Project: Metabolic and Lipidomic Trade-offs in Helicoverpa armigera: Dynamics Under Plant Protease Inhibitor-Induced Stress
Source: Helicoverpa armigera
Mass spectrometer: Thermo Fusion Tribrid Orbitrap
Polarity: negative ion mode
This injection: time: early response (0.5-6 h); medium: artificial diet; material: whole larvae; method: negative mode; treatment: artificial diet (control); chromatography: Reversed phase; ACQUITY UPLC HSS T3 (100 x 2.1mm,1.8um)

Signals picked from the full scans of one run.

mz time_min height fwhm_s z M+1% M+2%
520.2465 1.73 7.4e4 19 - - -
1070.5597 1.73 7.3e4 14 1 59 -
1017.5206 1.73 6.9e4 17 1 46 -
1059.5678 1.73 5.4e4 14 1 51 -
1041.5444 1.73 5.4e4 17 1 53 16
698.2906 1.73 5.0e4 23 1 44 -
626.2118 1.73 4.6e4 24 - - -
786.4397 1.73 3.8e4 12 1 47 -
645.3052 1.73 3.7e4 19 1 37 -
502.2941 1.73 3.5e4 14 - - -
629.3332 1.73 3.4e4 14 1 33 -
672.2087 1.73 3.2e4 24 - - -
971.5154 1.73 3.2e4 16 - - -
832.4447 1.73 3.0e4 14 1 44 -
552.2868 1.73 2.9e4 16 - - -
544.2560 1.73 2.8e4 21 - - -
1092.5422 1.73 2.6e4 14 - - -
646.2775 1.73 2.6e4 12 - - -
520.2987 1.73 2.2e4 17 - - -
1127.5554 1.73 2.0e4 12 1 59 -
620.1929 1.73 1.9e4 21 - - -
605.2240 1.73 1.6e4 19 - - -
578.2268 1.73 1.6e4 32 - - -
423.1968 1.73 1.4e4 14 - - -
619.1856 1.73 1.4e4 23 - - -
692.2736 1.73 1.3e4 14 - - -
854.4270 1.73 1.2e4 14 - - -
1101.4755 1.73 1.2e4 16 - - -
588.2436 1.73 1.1e4 21 - - -
482.2527 1.73 1.1e4 19 - - -
657.3304 1.73 9.3e3 17 - - -
766.2780 1.76 2.4e4 19 - - -
277.2173 1.76 2.2e4 32 - - -
640.2280 1.76 1.2e4 24 - - -
558.2247 1.79 8.6e4 23 1 24 -
353.2004 1.79 6.1e4 16 - - -
520.2920 1.79 5.0e4 23 - - -
474.2829 1.79 4.9e4 11 - - -
631.5162 1.79 4.7e4 10 1 35 -
424.2470 1.79 4.3e4 17 - - -
627.4308 1.79 4.3e4 12 1 39 -
1039.5028 1.79 3.9e4 17 1 57 -
1107.4894 1.79 2.6e4 19 1 53 -
580.2884 1.79 1.8e4 17 - - -
408.3121 1.79 1.6e4 14 - - -
400.2707 1.79 1.5e4 10 - - -
574.1875 1.79 1.5e4 17 - - -
415.1797 1.79 1.4e4 12 - - -
576.2951 1.79 1.4e4 19 - - -
629.5006 1.79 1.3e4 10 - - -
311.1861 1.79 1.2e4 16 - - -
520.3078 1.79 1.1e4 14 - - -
559.2411 1.79 1.1e4 16 - - -
572.2409 1.79 1.0e4 23 - - -
656.2305 1.79 1.0e4 19 - - -
378.2498 1.82 3.5e4 10 - - -
441.2529 1.82 2.7e4 16 - - -
880.5467 1.82 2.2e4 10 - - -
972.5188 1.82 2.2e4 16 - - -
627.2144 1.82 2.1e4 23 - - -
270.7790 1.82 1.5e4 87 - - -
553.2897 1.82 1.2e4 14 - - -
620.2739 1.82 1.2e4 19 - - -
1086.5116 1.82 1.2e4 16 - - -
1056.4792 1.82 8.9e3 14 - - -
383.2417 1.84 6.6e4 14 1 21 -
524.2988 1.84 4.3e4 17 1 26 -
462.2632 1.84 3.7e4 16 1 24 -
532.2218 1.84 2.4e4 23 - - -
468.2725 1.84 1.7e4 14 - - -
270.2076 1.84 1.5e4 16 - - -
312.9710 1.84 1.3e4 9 - - -
314.9682 1.84 1.2e4 9 - - -
467.3014 1.84 1.1e4 65 - - -
505.2011 1.84 9.1e3 10 - - -
534.2839 1.87 7.9e4 14 1 29 -
550.3156 1.87 6.5e4 14 1 32 -
421.2268 1.87 5.2e4 12 1 15 -
604.2204 1.87 4.8e4 23 - - -
453.3222 1.87 4.6e4 12 1 22 -
473.2654 1.87 4.3e4 14 - - -
397.2266 1.87 3.1e4 16 - - -
830.5310 1.87 2.7e4 11 1 62 -
391.2372 1.87 2.1e4 11 - - -
451.2295 1.87 2.1e4 16 - - -
483.3331 1.87 2.0e4 30 1 30 -
418.2558 1.87 1.9e4 9 - - -
876.5359 1.87 1.8e4 12 - - -
356.2578 1.87 1.6e4 12 - - -
762.1870 1.87 1.6e4 24 - - -
533.2880 1.87 1.4e4 12 - - -
541.2507 1.87 1.3e4 14 - - -
808.1835 1.87 1.3e4 30 - - -
500.1839 1.87 1.2e4 7 - - -
736.1839 1.87 1.1e4 16 - - -
858.5124 1.87 1.1e4 12 - - -
724.2178 1.87 1.0e4 11 - - -
673.2123 1.87 9.7e3 23 - - -
425.2504 1.87 9.2e3 12 - - -
282.2074 1.87 8.9e3 18 - - -
572.2297 1.87 8.9e3 23 - - -
413.2187 1.87 8.6e3 12 - - -
602.2057 1.87 8.4e3 23 - - -
504.2735 1.90 8.1e4 16 1 28 -
746.2129 1.90 5.1e4 16 1 29 -
493.2573 1.90 4.3e4 28 1 22 -
491.2347 1.90 3.9e4 14 1 22 -
575.2604 1.90 2.7e4 16 1 41 -
740.1961 1.90 2.1e4 30 1 38 -
830.1746 1.90 1.1e4 30 - - -
920.4996 1.90 1.1e4 11 - - -
635.4170 1.90 9.7e3 62 - - -
485.2178 1.90 9.3e3 7 - - -
898.1621 1.90 9.0e3 12 - - -
662.2110 1.90 8.4e3 12 - - -
417.2859 1.93 5.7e4 26 1 26 -
407.2570 1.93 2.5e4 26 1 17 -
600.2087 1.93 2.3e4 28 - - -
562.2809 1.93 2.2e4 20 - - -
668.1966 1.93 1.7e4 30 - - -
882.1875 1.93 1.1e4 18 - - -
643.2482 1.93 1.0e4 14 - - -
695.2011 1.93 9.0e3 16 - - -
393.2759 1.96 4.4e4 14 1 22 -
402.2414 1.96 3.9e4 12 1 20 -
433.2808 1.96 2.3e4 14 - - -
814.2007 1.96 2.2e4 26 1 37 -
435.2479 1.96 1.9e4 12 - - -
890.5409 1.96 1.4e4 35 - - -
431.2440 1.96 1.2e4 23 - - -
283.2279 1.96 1.0e4 25 - - -
405.2413 1.99 7.9e4 16 1 24 28
860.4676 1.99 1.6e4 9 - - -
485.2792 1.99 8.8e3 9 - - -
397.2707 1.99 8.6e3 11 - - -
606.3039 2.02 8.0e4 14 1 33 -
271.2279 2.02 4.7e4 25 1 18 -
378.1502 2.02 4.6e4 12 - - -
591.4633 2.02 4.5e4 11 1 37 -
341.2696 2.02 4.0e4 14 1 23 -
295.2170 2.02 2.8e4 9 - - -
621.3047 2.02 2.4e4 21 1 27 -
548.2994 2.02 2.0e4 18 1 44 -
546.2836 2.02 1.3e4 25 - - -
788.5451 2.02 1.2e4 7 - - -
333.2016 2.02 1.1e4 21 - - -
361.1665 2.02 9.6e3 12 - - -
838.4856 2.02 8.8e3 9 - - -
559.3125 2.05 7.2e4 12 1 34 -
440.1505 2.05 4.2e4 14 1 23 -
395.1532 2.05 4.2e4 14 1 19 -
331.2043 2.05 2.7e4 14 - - -
379.1891 2.05 2.0e4 12 - - -
425.1859 2.05 2.0e4 16 - - -
674.2903 2.05 1.9e4 14 1 41 -
613.4450 2.05 1.8e4 12 - - -
447.1766 2.05 1.6e4 12 - - -
379.2101 2.05 1.4e4 14 - - -
421.1739 2.05 1.4e4 11 - - -
353.1865 2.05 1.4e4 11 - - -
493.1734 2.05 1.4e4 12 - - -
350.1552 2.05 1.3e4 12 - - -
515.2894 2.05 1.2e4 12 - - -
707.2641 2.05 1.1e4 12 - - -
742.2777 2.05 1.1e4 12 - - -
635.1647 2.05 1.1e4 11 - - -
583.1515 2.05 8.5e3 11 - - -
394.1453 2.08 5.3e4 14 - - -
638.3312 2.08 3.1e4 16 1 36 -
639.2766 2.08 2.9e4 12 1 29 -
499.1901 2.08 2.7e4 12 1 28 -
567.1773 2.08 1.9e4 12 - - -
242.9434 2.08 1.7e4 21 - - -
561.1608 2.08 1.6e4 12 - - -
468.8968 2.08 1.5e4 16 - - -
589.4474 2.08 1.3e4 12 - - -
549.2839 2.08 1.3e4 12 - - -
515.1643 2.08 1.3e4 11 - - -
424.1557 2.08 1.2e4 14 - - -
629.1482 2.08 1.1e4 11 - - -
380.2056 2.08 9.4e3 11 - - -
364.2492 2.08 8.6e3 12 - - -
341.2331 2.11 1.6e4 20 - - -
723.3809 2.11 1.4e4 11 - - -
400.9093 2.11 1.4e4 18 - - -
530.8667 2.11 1.2e4 7 - - -
260.8737 2.11 1.2e4 16 - - -
306.9191 2.11 9.8e3 14 - - -
697.1356 2.11 9.0e3 9 - - -
585.2382 2.11 8.8e3 7 - - -
316.9477 2.14 5.4e4 18 - - -
449.2634 2.14 4.8e4 9 - - -
461.1591 2.14 4.5e4 9 1 23 -
529.2807 2.14 4.3e4 11 1 30 -
384.9351 2.14 3.9e4 18 - - -
438.1349 2.14 3.9e4 11 1 20 -
248.9604 2.14 3.9e4 18 - - -
378.9184 2.14 3.5e4 16 - - -
452.9226 2.14 3.2e4 16 - - -
393.1375 2.14 3.0e4 11 - - -
